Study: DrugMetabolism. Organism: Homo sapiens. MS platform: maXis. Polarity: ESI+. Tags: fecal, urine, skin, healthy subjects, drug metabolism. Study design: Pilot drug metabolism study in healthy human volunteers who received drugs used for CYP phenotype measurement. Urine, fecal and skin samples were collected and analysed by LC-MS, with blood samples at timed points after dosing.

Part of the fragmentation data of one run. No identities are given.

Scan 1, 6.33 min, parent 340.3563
#m/e	I
131.0594	3.9
156.1272	3.4
158.9728	6.0
162.0566	4.8
186.0326	5.5
191.1843	6.3
240.2795	4.8
244.8466	4.3
259.1338	5.2
285.1308	5.2
295.2467	3.6
297.2731	2.4
299.1100	5.1
302.0847	5.4
302.7151	5.7
304.3073	8.8
322.3273	3.4
338.3453	11.9
340.3561	100.0

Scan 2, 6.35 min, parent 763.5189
#m/e	I
99.0942	6.2
101.0727	100.0
102.0746	7.9
185.8893	7.2
203.1826	6.8
359.0964	7.5
430.7810	7.0
463.1181	6.2
593.3270	7.9
599.4772	12.8
604.5038	8.7
607.3424	7.5
620.4963	9.0
626.4094	6.2
645.4515	15.3
649.4808	6.8
720.3903	8.7
726.3274	6.8
743.3805	8.1
760.8478	6.8
761.5427	8.7
761.5869	10.2

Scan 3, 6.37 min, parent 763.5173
#m/e	I
101.0724	100.0
213.0574	7.3
318.1887	6.8
318.2166	6.0
321.2420	12.1
340.1966	7.9
342.7843	5.8
413.3362	8.9
425.1765	6.6
531.8849	5.8
593.3176	5.6
597.4444	9.6
599.4657	10.6
600.4682	5.5
601.4920	8.9
643.4573	7.5
644.4356	6.0
679.4440	5.8
680.3977	6.0
699.2146	6.3
706.4665	7.3
707.4440	6.1

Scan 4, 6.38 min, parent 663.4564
#m/e	I
97.1047	4.1
327.0796	11.3
383.1380	11.0
438.2061	5.0
439.2036	13.8
440.2102	5.7
495.2673	52.3
496.2705	16.6
551.3262	55.5
552.3281	21.3
587.3426	4.2
607.3915	65.4
608.3952	29.9
609.4042	7.0
624.4641	23.2
625.4223	14.5
625.4717	11.6
627.4929	12.1
648.5596	5.1
661.4429	5.5
661.5179	4.2
663.4506	100.0

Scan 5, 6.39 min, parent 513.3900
#m/e	I
80.9457	14.9
107.0848	13.0
135.0049	11.3
181.0856	9.9
212.0428	7.7
240.0415	8.6
241.0357	8.6
256.2609	8.8
283.2549	9.1
318.7933	7.2
338.7738	10.2
360.7565	8.3
383.2162	7.7
389.3774	9.7
420.7237	11.0
471.2412	9.4
471.7940	13.5
481.3656	9.9
510.3443	14.9
510.4982	10.2
511.3788	13.5
513.3904	100.0

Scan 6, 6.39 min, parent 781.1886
#m/e	I
124.0873	7.1
223.0669	5.5
281.0558	4.7
287.0038	5.3
299.0814	6.2
355.0767	11.0
357.0699	8.9
358.0775	6.9
359.0266	5.5
371.1005	15.2
372.1006	6.1
373.0953	7.9
374.1011	7.9
446.1237	6.2
447.1182	7.5
521.1348	5.8
625.4226	8.1
661.3489	4.7
722.5571	4.6
745.9182	4.5
779.1491	4.5
781.1848	100.0

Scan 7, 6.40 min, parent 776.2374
#m/e	I
113.0713	29.1
207.0348	18.0
223.0634	56.8
225.0410	19.4
281.0513	31.3
287.0063	15.1
297.0863	16.7
299.0626	50.5
341.0187	19.4
355.0690	92.7
356.0790	22.8
357.0677	20.6
359.0305	16.0
371.1024	100.0
372.1034	30.8
373.1055	22.1
374.0945	14.8
429.0904	27.4
445.1187	33.5
446.1319	14.3
503.1090	23.5
663.4562	16.0

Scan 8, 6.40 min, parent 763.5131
#m/e	I
100.1145	5.7
101.0724	100.0
242.8460	6.4
511.3521	6.0
551.3389	8.2
582.4515	6.2
593.4177	8.7
593.4822	5.9
594.4685	7.8
595.4402	6.0
597.3782	5.7
598.0088	6.2
599.4628	18.2
601.4755	7.3
625.5148	5.7
645.4464	29.4
646.4561	7.5
647.4545	6.4
689.5167	7.7
703.4884	5.7
707.4245	8.4
725.4978	7.8

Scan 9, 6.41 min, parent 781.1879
#m/e	I
225.0574	2.9
281.0551	3.3
297.0864	3.4
299.0623	6.8
301.0575	2.5
342.0234	2.2
355.0687	9.1
356.0733	3.7
357.0652	1.8
358.0719	3.9
371.1006	7.1
372.1008	8.5
373.0951	6.5
430.0841	4.0
431.0850	3.5
445.1217	2.9
446.1205	2.6
447.1145	5.0
505.1076	2.8
616.4700	1.9
779.2321	1.9
781.1893	100.0

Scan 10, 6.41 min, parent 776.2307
#m/e	I
223.0650	44.7
281.0517	25.6
282.0589	20.3
285.0157	19.6
297.0846	44.1
299.0583	52.2
300.0664	18.1
341.0167	19.8
355.0716	91.0
356.0695	31.1
357.0698	21.6
358.0606	19.6
359.0299	22.2
371.0997	100.0
372.1067	82.6
373.0972	40.5
429.0892	66.3
430.0943	23.3
445.1193	83.7
446.1177	30.4
503.1100	39.7
520.1275	17.4

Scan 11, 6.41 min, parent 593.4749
#m/e	I
164.0869	4.0
171.1022	4.8
177.1726	4.1
184.8870	3.6
218.9257	4.4
309.3261	6.4
310.3120	18.7
311.3148	12.9
317.2055	7.8
319.3945	4.9
321.2445	9.4
327.2204	3.4
327.3382	27.5
338.3345	4.4
339.2514	17.1
340.2406	4.6
425.3394	4.4
475.3076	3.9
497.2737	9.9
591.3987	3.6
591.4554	4.7
593.4760	100.0

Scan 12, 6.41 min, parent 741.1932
#m/e	I
225.0409	16.2
281.0487	26.8
288.7420	17.6
299.0615	100.0
300.0594	26.5
301.0513	20.2
327.9637	17.6
341.0267	28.1
342.0085	15.6
355.0603	24.2
356.0690	19.2
359.0228	25.2
360.0217	19.5
376.7323	14.2
415.0382	29.5
503.1140	41.7
575.4669	24.8
625.4262	17.2
643.4167	19.5
685.4276	28.5
686.4561	24.8
699.3207	20.5

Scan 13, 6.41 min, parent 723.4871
#m/e	I
495.2656	5.2
551.3373	4.5
607.3949	6.6
663.4587	13.2
664.4603	4.1
685.4347	100.0
686.4393	29.3

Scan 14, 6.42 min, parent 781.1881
#m/e	I
223.0638	3.4
225.0577	2.0
281.0471	3.3
297.0812	2.1
298.0846	2.1
299.0653	4.0
301.0532	3.1
342.0214	2.5
355.0694	6.3
356.0694	3.8
357.0673	6.3
359.0352	2.5
371.1043	2.7
372.1068	5.9
373.0951	7.4
430.0942	3.4
445.1221	2.9
446.1264	2.7
504.1118	2.6
505.1068	3.4
779.4031	2.4
781.1887	100.0

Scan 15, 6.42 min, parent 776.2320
#m/e	I
149.0451	19.7
223.0659	15.7
225.0452	18.7
266.9966	15.1
281.0483	19.5
297.0796	13.4
299.0628	34.7
300.0638	13.2
301.0588	12.6
341.0157	18.9
355.0696	100.0
356.0711	27.8
357.0688	16.8
358.0710	12.8
359.0309	35.0
371.1017	90.3
372.1006	32.0
373.0991	17.8
429.0940	27.4
430.0824	23.4
445.1205	49.6
446.1173	22.2

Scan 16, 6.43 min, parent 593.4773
#m/e	I
97.1055	3.4
175.0489	3.6
183.1420	4.0
195.8488	3.3
251.2341	5.0
263.2464	4.1
279.2263	5.9
299.2581	5.7
310.3137	9.8
317.2080	12.7
321.2404	6.2
327.3323	9.8
328.3387	8.9
339.2498	11.1
340.2502	4.6
343.2155	4.5
374.1167	3.3
501.1212	3.8
590.4529	4.4
591.4048	5.7
591.4705	4.6
593.4783	100.0

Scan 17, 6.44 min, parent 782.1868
#m/e	I
124.0843	5.5
195.0053	4.6
267.7583	4.3
303.0212	3.8
355.0711	4.3
359.0651	4.1
367.1670	3.9
371.0957	7.3
373.1023	12.4
375.0937	5.5
447.1105	6.3
448.7159	4.0
500.7994	3.9
562.2570	3.9
611.4786	4.0
615.4632	5.1
618.4688	4.0
619.4903	9.9
663.4714	4.8
717.5600	3.8
780.4898	4.7
782.1857	100.0

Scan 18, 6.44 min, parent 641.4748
#m/e	I
121.0048	9.7
172.9619	9.1
239.0578	9.7
249.0072	10.9
299.2652	14.0
341.2026	14.0
343.2233	16.3
344.2222	10.6
349.9975	12.9
355.1574	9.7
362.2591	10.9
545.4982	9.1
578.1447	9.7
597.3776	9.4
602.8232	14.6
603.4375	46.0
604.4374	10.3
605.4514	16.9
621.4478	16.3
638.6109	13.1
639.4693	25.1
641.4675	100.0

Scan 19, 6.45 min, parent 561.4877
#m/e	I
83.0909	7.3
139.1113	6.4
151.1528	5.8
184.8972	5.9
220.0186	5.3
235.2385	5.6
236.9771	5.2
307.2646	5.3
386.3469	5.6
422.4205	6.1
426.8699	5.5
437.0917	6.4
445.3657	5.2
447.3118	5.8
497.4757	6.7
517.5032	7.1
528.4888	6.8
533.4764	5.2
544.4824	10.2
559.5170	68.8
559.5928	6.4
561.4860	100.0

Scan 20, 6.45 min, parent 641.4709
#m/e	I
150.9344	6.1
218.0771	6.6
229.0011	5.7
299.2311	5.7
341.1592	5.7
341.2151	6.6
360.2189	5.8
361.2314	18.6
415.0101	5.8
445.2835	6.5
476.9209	6.1
561.5528	5.8
565.9142	7.4
587.5370	8.6
603.4360	14.2
604.4349	9.1
605.3601	7.6
605.4535	9.2
606.4430	9.9
638.4320	5.7
639.4552	11.3
641.4744	100.0

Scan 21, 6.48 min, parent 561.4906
#m/e	I
119.0765	8.0
158.9644	11.9
181.1228	7.7
206.8836	7.7
254.0005	10.1
257.2669	9.8
268.8445	8.9
310.3048	8.0
323.0526	7.7
347.2994	7.5
372.2967	7.7
425.2773	11.5
428.3607	9.1
446.5363	8.4
447.3552	10.5
449.3607	10.3
497.0253	9.4
530.2322	7.7
545.4874	8.4
558.4623	8.7
559.5146	100.0
561.4898	87.4

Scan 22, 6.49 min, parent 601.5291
#m/e	I
137.0589	20.6
141.1272	21.1
179.0003	17.0
213.1839	17.5
235.1218	16.5
235.9595	17.0
251.1052	18.0
282.2566	28.9
283.9350	17.5
300.2728	17.0
321.2437	48.0
407.3153	17.0
457.3631	21.1
459.3445	42.8
526.2491	22.7
539.3781	19.1
542.1939	17.5
581.4673	20.1
598.4402	19.1
599.4128	26.3
599.4567	50.0
601.5345	100.0

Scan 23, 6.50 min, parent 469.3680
#m/e	I
80.9483	12.0
143.1045	11.3
187.9895	10.3
198.8587	8.6
199.0988	11.3
228.1800	8.6
269.1072	13.7
300.8092	15.4
301.0154	11.3
303.1499	7.2
362.9685	10.3
397.7890	6.8
401.7868	7.9
403.7891	7.2
429.2467	11.0
448.1919	16.4
452.3162	9.2
455.0105	8.2
460.0379	10.6
466.5434	12.3
467.2656	12.3
469.3671	100.0

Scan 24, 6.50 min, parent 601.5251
#m/e	I
82.9447	13.4
99.1195	12.6
124.0835	12.6
157.0002	13.4
218.9216	16.1
226.9536	13.8
253.2506	20.9
269.0169	13.0
317.2055	25.2
318.2177	12.6
319.2150	16.5
321.2457	48.4
407.3424	13.0
457.2948	13.0
459.3079	19.7
459.3459	60.3
465.9354	12.6
516.5078	13.0
554.4505	13.4
563.2048	18.9
598.4460	27.2
599.4676	100.0

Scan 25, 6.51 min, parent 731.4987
#m/e	I
202.1146	5.4
230.9902	6.3
256.8265	7.1
284.9056	6.1
323.0800	6.9
328.7417	8.3
337.1031	5.6
415.2089	5.3
439.7003	5.3
447.1851	5.4
448.1846	6.4
550.4011	7.1
605.5221	10.2
615.4353	5.6
686.4329	6.6
687.4500	15.2
695.3274	10.9
699.3637	6.3
713.4871	100.0
714.4933	35.3
728.4695	6.9
729.4916	5.3

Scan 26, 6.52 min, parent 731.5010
#m/e	I
83.0109	4.0
208.9874	4.8
212.0014	4.0
250.1895	3.7
279.2336	3.8
286.1288	4.1
354.8326	4.9
414.2913	4.0
431.1322	4.3
447.1877	4.3
456.1158	4.0
473.3081	5.2
645.4780	4.2
670.5439	4.4
686.4566	6.9
687.4428	20.6
713.3768	3.8
713.4897	100.0
714.4915	47.7
715.0782	4.0
715.4980	8.4
731.5044	24.6

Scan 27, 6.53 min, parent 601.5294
#m/e	I
145.1234	11.5
161.0159	12.5
168.0130	12.2
198.8595	13.8
207.0478	8.9
262.8643	14.1
303.2299	32.6
304.2422	10.9
318.2121	11.2
321.2451	30.3
322.2395	18.4
323.2485	10.2
427.3005	10.5
458.3396	10.5
459.3448	46.4
460.3533	10.9
461.7716	11.8
528.4703	10.5
563.5131	9.5
598.4443	25.3
599.4479	30.9
601.5225	100.0

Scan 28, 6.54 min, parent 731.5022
#m/e	I
165.0973	6.6
202.1625	6.5
219.1398	6.9
306.8295	7.4
421.8119	6.9
450.2443	6.5
535.2479	6.0
563.4601	6.0
601.4827	7.2
645.4460	9.6
686.4442	10.1
687.4409	9.4
688.8006	7.6
694.1394	6.1
696.4734	6.8
697.3461	7.1
713.4875	100.0
714.4971	56.2
715.5007	7.4
728.5440	6.5
729.4258	6.1
731.4967	29.8

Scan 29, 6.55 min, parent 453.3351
#m/e	I
82.9513	9.9
90.9807	9.0
140.8986	7.5
151.1158	9.3
173.1361	9.9
184.8901	14.6
187.0356	100.0
187.9492	12.8
188.0385	8.7
191.0256	11.3
198.1556	8.7
242.0972	15.5
298.8682	10.7
323.8883	10.4
324.1239	11.3
325.8102	10.2
387.9712	10.4
393.2246	9.3
413.1836	8.4
436.4254	16.1
451.3645	9.9
453.3340	82.4

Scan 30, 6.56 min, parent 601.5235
#m/e	I
115.0773	33.9
241.1131	25.2
242.8504	28.3
255.9427	42.5
268.9690	22.8
315.1896	26.0
319.2295	37.8
321.2402	100.0
323.1936	26.8
406.3898	31.5
408.8893	22.0
412.3615	25.2
449.2554	29.1
485.3944	21.3
515.3399	22.0
526.2180	22.0
579.3594	29.9
581.4619	46.4
587.0842	22.0
599.4066	26.8
599.4655	65.4
599.5181	26.0

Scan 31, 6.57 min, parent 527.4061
#m/e	I
89.0596	11.9
133.1026	12.8
144.0017	10.6
170.0350	8.8
203.0083	8.8
216.9302	10.6
219.1077	11.6
258.9102	10.3
284.8102	9.1
294.7787	9.7
306.0547	11.2
323.1261	9.7
359.1662	8.1
360.2884	8.1
470.3629	12.8
491.4726	17.2
503.0461	8.8
507.3964	8.1
510.4046	8.1
524.6314	8.4
525.4153	11.2
527.4017	100.0

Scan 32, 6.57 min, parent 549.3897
#m/e	I
115.9641	16.2
121.0016	11.3
132.9902	12.8
147.1174	13.9
161.1310	16.2
237.1589	14.7
238.1511	14.3
241.0903	12.0
253.1015	12.8
255.1223	14.7
269.1443	12.0
285.1141	12.0
313.0780	12.0
350.9948	15.0
413.1918	14.7
444.7791	10.9
461.3699	16.9
466.1052	12.4
471.0672	12.0
528.4548	13.2
547.4625	17.7
549.3870	100.0

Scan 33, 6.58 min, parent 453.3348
#m/e	I
81.0754	4.3
115.9659	3.0
184.8901	3.7
187.0365	100.0
193.1589	3.0
205.0450	3.5
206.0245	3.7
208.1741	3.0
218.9232	4.7
247.0222	3.4
308.1549	3.8
317.8893	4.6
325.9880	4.3
336.7823	3.7
382.3221	3.2
393.0211	3.9
396.8645	3.0
450.3192	3.3
453.3337	99.7

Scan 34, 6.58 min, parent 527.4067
#m/e	I
80.9490	4.8
184.9379	5.1
216.9254	4.4
233.1166	5.8
253.2088	5.3
291.0126	5.3
319.2435	7.0
330.7485	9.9
333.0396	6.8
337.8164	7.8
345.2096	5.1
362.1078	5.3
362.9443	4.6
486.9926	6.5
492.2706	4.1
502.0963	4.1
509.3916	5.3
523.9705	4.8
525.2533	4.3
525.3543	5.5
525.4363	19.9
527.4065	100.0

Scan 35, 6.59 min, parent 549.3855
#m/e	I
80.9520	59.6
119.0901	35.4
163.0735	44.4
189.1563	34.3
190.9004	51.5
193.0473	39.4
199.1463	39.4
211.1492	51.5
224.1542	33.3
231.1170	46.4
252.2389	35.4
298.3373	35.4
311.2977	40.4
313.1836	33.3
319.2463	34.3
321.1424	34.3
328.3566	39.4
335.1861	34.3
338.2724	35.4
487.4604	35.4
547.4066	61.6
547.4585	100.0

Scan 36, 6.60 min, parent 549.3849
#m/e	I
88.0195	37.2
119.0889	44.2
137.1324	44.2
156.0954	36.0
158.1053	61.6
173.1354	100.0
175.1523	43.0
193.0088	36.0
198.1311	37.2
205.0467	37.2
235.2108	48.8
298.3536	44.2
313.0693	40.7
344.8939	41.9
350.9992	38.4
363.3642	38.4
373.9794	40.7
491.0102	58.2
529.5248	44.2
547.4158	72.1
547.4766	96.5
547.5220	44.2

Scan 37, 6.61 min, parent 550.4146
#m/e	I
131.0879	42.0
144.0927	53.4
159.1172	69.3
163.1427	46.6
167.0710	56.8
169.0989	54.5
173.1311	59.1
191.0269	53.4
195.1014	50.0
209.9138	45.5
211.1470	38.6
217.0461	45.5
264.1899	38.6
284.2133	61.4
305.2308	71.6
321.2210	40.9
335.2302	38.6
370.3242	47.7
379.2156	44.3
530.5007	45.5
548.4152	45.5
550.4183	100.0

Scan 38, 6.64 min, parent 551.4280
#m/e	I
121.1001	39.4
137.0955	32.7
165.0768	51.0
173.1072	64.4
197.1570	32.7
199.1528	57.7
210.9662	33.6
222.1373	32.7
247.1510	37.5
258.1978	37.5
275.1808	37.5
283.1439	37.5
287.1845	34.6
293.2262	47.1
331.2451	36.5
332.2497	36.5
380.3119	33.6
398.1102	42.3
458.3475	70.2
515.4827	80.8
549.4536	40.4
551.4203	100.0

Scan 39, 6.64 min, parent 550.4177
#m/e	I
81.0707	30.3
122.9381	29.5
146.1019	27.9
159.1152	27.9
169.1030	37.7
171.1193	29.5
177.0950	32.0
187.1464	47.5
199.1459	41.0
208.1357	30.3
209.1317	28.7
212.1603	35.2
227.0348	32.0
227.2001	27.9
283.2838	29.5
289.1569	45.9
298.3452	48.3
329.2204	35.2
361.0175	32.8
384.2477	32.8
458.3540	48.3
550.4247	100.0

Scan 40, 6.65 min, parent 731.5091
#m/e	I
152.0704	11.0
158.9703	10.4
190.9079	10.7
223.8862	11.5
267.8607	12.1
277.2092	9.9
287.2155	14.1
372.7503	11.8
413.1509	14.1
446.2193	10.7
483.8052	10.4
486.3671	12.1
564.2123	9.9
669.6365	10.7
687.4511	28.2
713.4943	100.0
714.1476	9.9
714.4855	84.8
715.5095	11.3
716.4812	10.7
728.0251	10.7
728.3575	13.5

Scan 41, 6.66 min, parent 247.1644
#m/e	I
80.9505	9.0
123.8664	9.3
124.0897	100.0
125.0891	35.4
148.0855	13.6
162.9061	8.7
163.9635	10.4
165.1154	7.5
181.9811	16.8
189.1064	9.9
200.9830	6.7
204.8766	4.6
206.1438	17.1
219.8810	7.5
224.8707	5.8
234.8685	9.3
247.1622	21.7

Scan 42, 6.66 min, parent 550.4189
#m/e	I
121.1025	58.2
141.0715	76.1
146.1076	44.8
163.1201	55.2
173.1325	43.3
177.1620	56.7
199.1509	47.8
206.9225	50.7
237.0113	49.2
253.1921	100.0
261.9501	43.3
263.1967	46.3
279.2184	58.2
289.2537	58.2
321.0463	47.8
361.9973	64.2
398.2096	47.8
429.1977	49.2
459.3618	44.8
480.2002	55.2
493.0018	71.6
550.4152	64.2

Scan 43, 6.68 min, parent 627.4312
#m/e	I
108.9634	9.3
173.0525	9.5
231.9730	7.8
234.9632	8.3
371.1034	15.4
396.9781	8.6
427.7401	8.1
461.7014	11.2
462.9171	8.1
502.8116	8.6
544.1911	9.5
589.4478	8.8
589.5242	8.3
592.4190	11.5
624.0291	22.5
624.4598	16.1
624.5395	9.3
624.6266	9.8
625.3370	8.6
625.4193	31.8
625.4680	21.8
627.4324	100.0

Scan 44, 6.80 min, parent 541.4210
#m/e	I
103.0760	5.5
191.1750	5.8
196.8640	5.5
198.8619	6.6
217.0586	5.3
223.0975	5.2
233.9121	4.8
240.0945	4.8
256.8195	6.1
258.2559	6.3
283.2693	9.2
306.9027	5.0
356.2871	5.6
376.9848	5.3
478.9842	5.6
479.2850	5.2
503.1465	6.9
520.9854	5.5
538.5432	6.8
539.2780	6.6
539.3306	10.1
541.4229	100.0

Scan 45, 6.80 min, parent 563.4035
#m/e	I
112.9425	10.2
184.8961	9.6
190.9038	12.4
205.0476	10.6
206.8961	13.4
277.1063	10.6
281.3097	20.5
281.8555	10.9
282.2798	18.3
308.3080	8.1
310.3149	16.5
319.2342	8.7
330.7273	8.7
330.8470	12.7
362.8839	12.4
405.2057	10.2
503.0390	8.7
536.9782	13.0
560.5268	48.4
561.3057	20.5
561.4924	36.0
563.4043	100.0

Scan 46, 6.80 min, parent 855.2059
#m/e	I
91.0586	5.2
268.9927	5.9
280.8900	5.5
300.0600	5.2
330.8606	5.6
355.0743	9.4
357.0676	15.2
361.0145	5.3
371.1022	11.7
372.1073	10.1
373.0906	13.1
378.9380	5.3
416.0441	5.1
425.1282	5.2
435.3080	5.3
445.1185	5.3
447.1095	9.7
621.3549	8.3
632.7568	5.6
729.4082	5.2
853.2385	7.0
855.2045	100.0

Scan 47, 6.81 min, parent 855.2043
#m/e	I
225.0640	4.4
226.9519	3.6
227.0411	5.0
281.0494	3.3
299.0688	7.0
341.8138	4.5
355.0700	10.2
356.0737	3.3
357.0733	9.0
361.0294	4.4
371.1010	14.1
372.1023	8.8
373.0991	13.0
374.0916	4.2
445.1221	7.3
446.1149	3.7
447.1121	10.3
488.9913	3.5
622.3868	3.7
631.3936	4.3
717.3613	3.4
855.2064	100.0

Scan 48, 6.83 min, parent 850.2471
#m/e	I
223.0649	30.7
226.9632	15.2
239.0947	16.1
281.0480	19.3
285.0094	14.9
297.0843	14.6
299.0644	26.7
341.0148	22.0
355.0726	100.0
356.0791	14.6
359.0251	34.5
371.1000	69.2
372.1034	23.9
374.0846	12.4
429.0873	22.4
430.0936	18.3
445.1171	31.1
446.1162	14.9
569.5122	14.9
636.4631	13.4
801.0119	12.7
850.2447	21.1

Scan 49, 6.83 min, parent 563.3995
#m/e	I
100.1141	13.9
107.9643	8.7
121.1007	9.3
154.1703	11.3
187.0198	7.8
194.9918	10.7
196.8637	7.8
216.9897	11.9
253.9371	10.4
280.8253	13.9
289.1392	8.7
310.3156	18.6
327.3336	9.9
330.8380	9.6
334.0489	8.1
361.2097	10.1
507.0293	9.3
543.5199	8.1
560.5179	41.2
561.4145	19.7
561.4755	25.5
563.4021	100.0

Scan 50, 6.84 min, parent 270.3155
#m/e	I
80.9479	11.0
135.0077	11.5
176.0665	7.4
186.2215	17.8
226.0414	7.7
227.2535	7.1
230.1511	10.4
254.2509	11.5
270.3132	100.0

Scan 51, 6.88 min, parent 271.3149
#m/e	I
135.0045	66.7
135.9585	31.8
148.0901	63.5
156.9975	36.5
186.2259	85.7
189.9580	33.3
191.1152	55.6
197.9790	34.9
230.0193	28.6
230.1377	27.0
254.2411	100.0

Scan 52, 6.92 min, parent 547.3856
#m/e	I
80.9508	67.8
82.9469	100.0
140.0700	62.7
151.0981	55.9
170.9634	44.1
216.0027	44.1
226.9490	64.4
244.8482	47.5
261.9826	55.9
302.7932	55.9
328.2066	50.8
370.1765	55.9
406.3363	45.8
433.1415	47.5
480.0446	47.5
509.2821	47.5
511.4143	45.8
515.9649	47.5
520.6558	49.2
528.0025	47.5
545.0388	66.1
545.3684	45.8

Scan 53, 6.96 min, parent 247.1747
#m/e	I
124.0882	100.0
125.0920	10.7
162.9072	3.0
162.9603	3.3
165.1153	3.2
189.1157	10.0
203.9128	3.0
206.1504	3.8
212.8762	3.5
217.8871	3.6
230.1367	5.2

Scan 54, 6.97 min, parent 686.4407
#m/e	I
82.9495	7.3
123.0481	5.7
171.0589	6.6
195.1008	5.2
206.8988	7.6
303.9517	6.8
311.8257	5.2
355.9578	6.0
388.7607	6.4
445.3752	5.0
458.2497	5.9
458.9107	5.7
513.2473	5.9
518.9929	8.7
539.2888	5.9
550.9948	5.3
579.1417	5.0
593.7318	5.7
649.4678	6.0
657.5261	6.6
684.4500	5.2
686.4402	100.0

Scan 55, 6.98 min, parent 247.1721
#m/e	I
80.9521	8.6
82.9451	4.1
124.0581	6.3
124.0886	100.0
125.0917	26.8
131.9347	3.0
134.9851	3.6
148.0886	4.9
165.1081	4.8
186.8897	5.4
189.1111	9.0
205.1136	3.6
206.1392	3.6
247.1697	9.3

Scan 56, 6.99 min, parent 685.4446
#m/e	I
148.9383	6.4
173.0151	7.3
177.9877	6.6
209.0802	10.6
265.0460	6.6
286.1269	5.8
312.1222	6.8
327.1361	6.0
363.1848	5.8
367.1403	6.2
550.5168	6.0
572.8942	6.6
602.1168	6.2
612.3262	5.8
616.4219	6.0
622.0184	6.6
624.4966	6.2
647.4629	7.5
661.6677	6.2
683.1954	6.4
683.5200	9.8
685.4346	100.0

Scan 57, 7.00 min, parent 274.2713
#m/e	I
80.9477	73.1
233.0365	100.0

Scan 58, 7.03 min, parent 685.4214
#m/e	I
226.9483	63.3
233.0334	75.5
265.1396	89.8
283.8194	59.2
303.0118	57.1
305.9484	87.7
331.0381	61.2
341.0193	69.4
344.9247	61.2
368.0935	71.4
436.9664	63.3
454.2589	55.1
458.7347	69.4
546.8358	73.5
579.4562	65.3
601.4803	57.1
627.4468	100.0
630.3509	77.6
641.0595	65.3
648.4730	91.8
671.2064	59.2
683.4424	93.9

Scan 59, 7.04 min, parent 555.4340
#m/e	I
80.9522	25.0
82.9475	18.4
119.0841	10.8
156.9970	12.3
158.9691	15.7
187.9963	15.4
196.8650	19.3
200.8602	12.6
228.1831	11.7
254.8167	11.4
324.1206	9.9
339.1414	9.9
348.8911	17.5
349.2910	14.5
357.1478	11.1
398.8488	10.5
437.2079	13.9
513.2728	13.3
552.4418	17.2
552.6407	25.9
553.6487	19.0
555.4373	100.0

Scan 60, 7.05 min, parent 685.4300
#m/e	I
82.9485	5.2
161.0316	6.1
164.9228	5.9
183.1339	6.6
218.9308	4.7
299.1178	6.7
357.1641	5.2
358.9592	4.7
384.8669	4.7
420.6945	7.2
478.8302	5.2
499.2714	4.7
516.2976	4.7
609.3909	4.7
641.4028	8.0
647.4477	5.9
664.4516	4.8
682.5313	4.7
683.4297	5.2
683.4675	8.3
683.5251	9.4
685.4387	100.0

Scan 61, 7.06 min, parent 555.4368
#m/e	I
80.9486	8.3
139.0461	6.1
142.9402	14.8
158.9509	6.8
207.1177	6.1
223.9072	6.3
226.9567	7.6
227.9303	6.3
249.8801	8.9
256.1405	9.0
293.1109	8.9
372.9733	6.5
385.2172	6.5
420.8775	6.6
440.9292	7.6
460.3546	6.5
552.3432	6.1
552.4443	6.3
552.6404	6.1
553.2837	9.2
553.4020	6.6
555.4368	100.0

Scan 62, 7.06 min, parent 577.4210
#m/e	I
80.9491	17.6
90.9790	10.0
158.9570	11.1
225.9159	9.2
246.9965	7.6
260.8806	12.6
288.9330	7.6
339.0177	7.1
344.0399	7.1
345.2448	11.3
391.9857	9.5
397.1535	8.2
429.8846	7.4
461.1902	7.6
471.9547	9.5
472.2000	7.6
484.9501	7.9
553.9760	8.4
568.9158	7.4
575.3852	8.7
575.4619	7.9
577.4134	100.0

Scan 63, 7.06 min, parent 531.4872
#m/e	I
80.9499	8.5
125.9754	5.5
140.9079	6.3
158.9678	5.9
200.1503	5.7
200.9471	5.5
226.9509	6.5
252.8574	7.1
293.1441	5.7
296.9848	6.3
318.7911	12.3
331.0152	6.5
361.0795	6.3
415.2058	6.7
450.9411	6.7
469.7879	6.3
469.8217	6.5
470.3455	7.9
475.7422	7.3
476.4183	8.3
529.2726	5.5
531.4844	100.0
